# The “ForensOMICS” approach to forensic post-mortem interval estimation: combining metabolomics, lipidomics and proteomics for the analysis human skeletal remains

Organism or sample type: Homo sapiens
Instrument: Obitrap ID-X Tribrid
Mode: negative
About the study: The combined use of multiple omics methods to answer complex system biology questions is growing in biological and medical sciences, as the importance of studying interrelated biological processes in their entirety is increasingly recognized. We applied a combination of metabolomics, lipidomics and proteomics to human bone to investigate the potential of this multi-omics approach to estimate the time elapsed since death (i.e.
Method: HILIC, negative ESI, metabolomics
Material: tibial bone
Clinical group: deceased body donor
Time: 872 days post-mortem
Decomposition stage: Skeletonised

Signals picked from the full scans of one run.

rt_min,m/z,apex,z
6.52,452.311,4.0e4,-
6.53,1019.511,1.6e5,1
6.53,547.471,8.1e4,1
6.53,1087.499,7.1e4,1
6.53,639.445,4.7e4,-
6.54,607.528,1.6e5,1
6.54,616.513,6.8e4,1
6.54,722.591,4.7e4,-
6.54,1009.482,4.6e4,1
6.57,659.511,8.9e4,1
6.57,760.555,7.6e4,1
6.58,1005.830,1.4e5,1
6.58,963.783,7.3e4,1
6.58,858.607,6.7e4,1
6.58,842.569,4.5e4,-
6.60,609.485,8.5e4,1
6.60,592.492,7.0e4,1
6.60,847.699,6.5e4,-
6.60,582.468,6.0e4,-
6.60,697.408,4.9e4,-
6.62,451.377,5.4e4,-
6.62,436.875,3.9e4,-
6.63,577.445,2.6e5,1
6.63,559.345,2.0e5,1
6.63,841.565,8.9e4,-
6.63,517.298,6.9e4,1
6.63,773.376,6.5e4,-
6.63,662.473,6.4e4,1
6.63,412.121,6.1e4,-
6.63,605.334,4.1e4,-
6.64,445.258,9.2e4,-
6.64,640.441,8.0e4,1
6.64,737.427,6.1e4,1
6.65,714.578,2.5e5,1
6.65,741.597,1.5e5,1
6.65,613.422,7.8e4,1
6.65,838.583,6.4e4,1
6.65,730.327,4.9e4,-
6.65,731.329,3.9e4,-
6.66,726.384,7.4e4,-
6.66,442.892,5.8e4,-
6.66,650.866,4.4e4,-
6.67,452.921,1.4e5,-
6.69,582.878,6.9e4,-
6.70,520.908,1.1e5,1
6.70,439.282,6.6e4,-
6.70,547.471,6.3e4,-
6.70,588.895,6.2e4,-
6.71,367.356,8.8e4,1
6.71,699.630,5.9e4,1
6.71,813.716,5.4e4,1
6.71,510.879,3.9e4,-
6.72,696.568,1.2e5,-
6.72,772.374,9.7e4,-
6.72,723.587,7.0e4,-
6.72,763.433,6.8e4,1
6.72,702.541,4.0e4,1
6.73,595.447,1.3e5,-
6.73,899.407,3.8e4,1
6.74,706.596,1.2e5,1
6.74,831.420,6.3e4,1
6.75,891.743,1.8e5,1
6.75,802.557,1.0e5,1
6.75,689.429,8.6e4,1
6.75,1119.949,6.2e4,1
6.75,688.490,3.9e4,1
6.76,695.445,2.1e5,1
6.76,908.628,2.1e5,1
6.76,1005.830,1.3e5,-
6.76,744.522,7.4e4,1
6.76,757.416,6.6e4,1
6.76,596.451,6.2e4,-
6.76,597.446,6.0e4,1
6.76,825.403,5.3e4,1
6.76,893.389,3.8e4,1
6.77,670.552,1.1e5,1
6.77,858.607,7.1e4,1
6.77,588.398,4.8e4,1
6.77,620.454,4.1e4,1
6.78,680.581,1.6e5,1
6.78,822.590,1.1e5,1
6.78,1068.950,1.0e5,1
6.78,761.531,9.4e4,-
6.78,598.503,6.0e4,1
6.78,590.396,5.9e4,1
6.78,567.454,5.2e4,1
6.79,593.487,1.7e5,1
6.79,446.904,1.5e5,-
6.79,776.599,6.7e4,1
6.79,666.459,4.8e4,1
6.80,508.471,5.1e4,-
6.80,896.560,4.5e4,1
6.81,725.602,2.4e5,1
6.81,586.490,5.9e4,-
6.82,761.579,1.1e5,1
6.82,590.490,9.3e4,1
6.82,617.510,6.8e4,1
6.82,728.557,5.1e4,-
6.83,600.518,1.5e5,1
6.83,812.547,8.4e4,1
6.83,1007.835,5.4e4,-
6.84,885.552,1.8e5,1
6.84,807.537,4.8e4,1
6.85,739.549,1.1e5,1
6.85,734.532,1.1e5,1
6.85,953.539,9.7e4,1
6.85,689.554,9.6e4,1
6.85,841.728,5.2e4,1
6.85,955.814,4.7e4,-
6.85,875.523,4.6e4,-
6.86,555.460,8.0e4,1
6.86,879.536,6.4e4,1
6.86,1044.949,6.2e4,1
6.86,766.569,4.3e4,1
6.86,947.522,4.3e4,1
6.86,616.513,4.2e4,-
6.86,1021.527,3.9e4,1
6.87,1095.951,1.6e5,1
6.87,939.783,1.2e5,-
6.87,801.543,6.7e4,-
6.88,672.449,1.1e5,1
6.88,571.448,9.0e4,-
6.88,733.416,8.3e4,1
6.88,577.443,5.4e4,-
6.89,665.428,1.7e5,1
6.89,720.521,1.1e5,1
6.90,619.503,1.8e5,1
6.90,835.611,1.1e5,-
6.90,1094.961,8.2e4,-
6.90,739.433,6.3e4,1
6.90,661.417,6.0e4,1
6.90,534.486,5.3e4,-
6.90,1093.931,5.0e4,-
6.90,593.471,4.9e4,-
6.91,671.446,2.8e5,-
6.91,1070.964,2.7e5,-
6.91,593.439,2.0e5,1
6.91,801.403,1.2e5,1
6.91,834.607,1.1e5,-
6.91,607.539,1.1e5,1
6.91,940.786,1.0e5,1
6.91,674.502,7.5e4,-
6.91,807.421,7.1e4,1
6.91,616.411,5.9e4,-
6.91,614.413,5.0e4,-
6.91,646.470,4.7e4,-
6.91,723.409,4.0e4,1
6.91,828.670,3.8e4,-
6.92,714.505,1.8e5,1
6.92,920.627,6.7e4,1
6.92,869.389,5.3e4,1
6.92,624.526,5.1e4,1
6.92,937.377,4.6e4,1
6.92,792.560,3.8e4,1
6.93,692.475,4.5e4,1
6.93,875.406,4.4e4,-
6.94,563.429,7.4e4,1
6.94,588.895,5.3e4,-
6.95,697.574,2.1e5,-
6.95,723.587,8.3e4,1
6.95,656.435,4.3e4,-
6.95,508.874,4.0e4,-
6.97,639.445,2.4e5,1
6.97,514.891,1.2e5,-
6.97,520.908,9.3e4,-
6.97,582.878,7.4e4,-
6.97,1042.238,6.9e4,1
6.97,374.905,5.0e4,-
6.97,629.416,4.1e4,-
6.98,1025.249,2.5e5,1
6.98,798.571,1.2e5,1
6.98,696.567,1.1e5,-
6.98,1017.218,6.9e4,1
6.98,562.517,5.8e4,1
6.98,650.866,5.1e4,-
6.98,1015.219,5.0e4,1
6.98,820.576,3.9e4,1
6.98,706.596,1.5e5,1
6.99,829.566,2.8e5,1
6.99,740.521,1.2e5,1
6.99,897.552,9.7e4,1
6.99,965.540,5.9e4,1
7.01,751.549,4.8e4,-
7.01,823.407,3.8e4,-
7.03,699.521,4.6e4,-
7.04,746.537,2.7e5,1
7.04,759.431,2.2e5,1
7.04,1096.980,1.7e5,1
7.04,619.445,1.6e5,1
7.04,833.435,1.3e5,1
7.04,935.807,9.3e4,1
7.04,623.527,8.4e4,-
7.04,689.392,7.3e4,1
7.04,755.419,6.7e4,-
7.04,647.568,6.3e4,1
7.04,681.440,5.9e4,1
7.04,565.264,5.7e4,-
7.04,714.451,5.2e4,1
7.04,646.465,4.8e4,1
7.04,1132.838,4.6e4,1
7.05,633.555,2.6e5,1
7.05,765.448,2.3e5,1
7.05,687.432,1.5e5,1
7.05,650.545,1.3e5,-
7.05,675.387,1.3e5,1
7.05,624.481,1.2e5,1
7.05,818.575,9.4e4,1
7.05,1174.885,9.1e4,1
7.05,606.322,8.8e4,-
7.05,895.405,8.5e4,1
7.05,633.341,8.3e4,-
7.05,661.410,7.6e4,1
7.05,659.462,7.3e4,1
7.05,788.584,6.5e4,1
7.05,749.426,5.8e4,-
7.05,771.560,5.4e4,1
7.05,557.746,4.8e4,-
7.05,771.404,4.3e4,1
7.06,827.418,1.4e5,1
7.06,675.466,7.5e4,1
7.06,657.474,6.5e4,1
7.06,775.594,5.8e4,-
7.06,743.454,5.1e4,1
7.08,709.416,5.2e4,-
7.10,577.481,2.2e5,1
7.10,1122.995,1.7e5,-
7.10,844.411,4.5e4,-
7.11,648.368,1.4e5,1
7.11,674.495,1.1e5,1
7.11,901.422,7.6e4,-
7.11,670.470,4.3e4,-
7.12,700.517,7.6e4,1
7.12,586.324,5.5e4,1
7.12,963.392,5.0e4,-
7.13,573.483,2.8e5,1
7.13,645.519,2.1e5,1
7.13,795.592,8.8e4,1
7.13,445.219,8.5e4,-
7.13,727.620,8.1e4,1
7.13,672.485,7.6e4,1
7.13,640.428,7.4e4,-
7.13,700.598,7.1e4,1
7.13,559.306,6.6e4,1
7.13,780.564,6.3e4,1
7.13,642.427,6.3e4,-
7.13,641.432,6.1e4,-
7.13,595.505,4.0e4,-
7.13,560.460,3.9e4,-
7.14,568.492,1.2e5,-
7.14,558.464,1.1e5,-
7.14,754.547,4.8e4,-
7.14,431.191,3.8e4,-
7.15,641.374,2.7e5,1
7.15,681.506,1.2e5,1
7.15,708.525,7.4e4,1
7.15,534.282,7.1e4,1
7.15,887.696,6.3e4,1
7.15,519.388,6.1e4,-
7.15,848.702,6.1e4,-
7.15,510.879,5.5e4,-
7.15,527.288,5.5e4,1
7.15,375.256,3.8e4,-
7.16,455.248,2.5e5,1
7.16,544.311,2.3e5,-
7.16,384.933,2.1e5,-
7.16,379.277,1.9e5,-
7.16,485.271,1.7e5,1
7.16,494.359,1.5e5,-
7.16,421.297,1.3e5,1
7.16,686.427,8.6e4,-
7.16,477.268,8.1e4,1
7.16,845.684,7.5e4,-
7.16,380.271,7.1e4,-
7.16,531.348,5.7e4,-
7.16,377.243,5.5e4,-
7.16,710.628,5.0e4,1
7.16,773.627,4.8e4,1
7.16,463.326,4.8e4,-
7.16,520.848,4.1e4,-
7.16,404.290,4.0e4,-
7.16,505.349,3.9e4,-
7.17,378.916,2.9e5,1
7.17,452.921,2.2e5,1
7.17,569.334,2.1e5,1
7.17,514.891,2.0e5,1
7.17,746.576,1.1e5,1
7.17,440.887,9.2e4,-
7.17,576.861,7.3e4,-
7.17,377.299,5.6e4,-
7.17,390.890,5.2e4,-
7.18,616.504,6.7e4,-
7.19,847.699,1.2e5,-
7.19,588.474,1.0e5,1
7.19,626.534,9.8e4,1
7.19,600.518,9.1e4,1
7.19,545.314,8.4e4,-
7.19,561.302,7.9e4,-
7.19,438.287,7.0e4,-
7.19,736.548,5.9e4,-
7.19,643.525,5.1e4,-
7.19,578.866,4.9e4,-
7.19,494.150,4.1e4,-
7.19,846.686,3.9e4,-
7.20,617.509,8.3e4,1
7.20,411.268,6.2e4,-
7.20,755.543,4.0e4,-
7.21,590.490,7.3e4,1
7.21,650.866,6.6e4,-
7.21,531.371,6.5e4,1
7.22,1123.981,2.4e5,1
7.22,1008.848,2.3e5,-
7.22,1097.965,8.7e4,1
7.22,822.610,5.4e4,-
7.22,690.576,4.7e4,1
7.22,823.614,4.6e4,1
7.22,671.446,4.1e4,1
7.22,523.471,3.9e4,-
7.23,697.575,2.0e5,1
7.23,676.561,1.9e5,1
7.23,603.458,4.9e4,-
7.24,673.586,1.2e5,1
7.25,581.476,1.6e5,1
7.25,649.542,1.4e5,-
7.25,1009.850,1.1e5,1
7.25,981.830,5.4e4,-
7.25,599.461,4.8e4,-
7.26,860.623,1.1e5,1
7.26,564.496,1.0e5,-
7.26,773.548,1.0e5,1
7.26,694.596,8.1e4,-
7.26,651.540,5.0e4,1
7.26,711.587,4.8e4,-
7.26,561.538,4.5e4,-
7.26,488.321,4.3e4,1
7.27,730.328,4.9e4,-
7.27,684.567,4.0e4,-
7.28,1084.979,8.1e4,1
7.28,662.500,4.0e4,1
7.29,525.370,7.4e4,1
7.29,602.413,5.0e4,-
7.29,552.389,4.2e4,1
7.30,636.479,2.2e5,1
7.30,604.411,4.3e4,-
7.31,844.412,4.7e4,1
7.32,712.480,1.4e5,1
7.32,556.492,1.2e5,1
7.32,772.374,9.1e4,-
7.32,614.534,4.8e4,-
7.32,727.387,4.7e4,-
7.33,552.497,7.8e4,1
7.33,637.514,5.3e4,1
7.34,763.595,1.8e5,1
7.34,666.490,1.1e5,1
7.34,546.464,5.2e4,-
7.35,626.534,6.7e4,-
7.37,847.699,1.2e5,-
7.37,466.300,8.0e4,1
7.37,605.334,4.5e4,-
7.38,770.492,5.8e4,1
7.38,890.713,4.0e4,-
7.39,726.384,8.0e4,-
7.39,773.375,5.5e4,-
7.40,584.479,2.2e5,-
7.40,609.498,1.3e5,-
7.40,523.471,6.6e4,1
7.40,596.495,4.5e4,-
7.40,565.444,4.4e4,1
7.41,611.499,2.0e5,1
7.41,563.429,1.4e5,1
7.41,708.485,7.7e4,1
7.41,1002.631,6.7e4,1
7.41,747.427,5.7e4,1
7.42,696.485,5.1e4,1
7.42,617.474,4.1e4,-
7.43,572.479,1.6e5,-
7.43,597.463,1.6e5,-
7.43,595.491,1.2e5,-
7.43,778.557,1.1e5,1
7.43,574.477,6.2e4,-
7.45,818.576,3.9e4,-
7.46,746.537,1.1e5,1
7.46,1123.980,6.6e4,1
7.46,530.368,1.7e5,-
7.46,965.799,9.6e4,1
7.46,877.737,7.1e4,-
7.46,598.467,6.8e4,-
7.46,716.573,6.4e4,-
7.46,692.447,6.0e4,1
7.46,599.461,5.7e4,1
7.46,913.575,5.2e4,-
7.46,614.533,4.7e4,1
7.46,604.504,4.6e4,-
7.46,902.542,3.9e4,1
7.47,765.568,1.9e5,1
7.47,973.538,8.1e4,1
7.47,1047.542,7.3e4,1
7.47,792.584,6.0e4,-
7.47,943.716,5.1e4,-
7.47,969.526,4.2e4,-
7.48,827.558,6.6e4,1
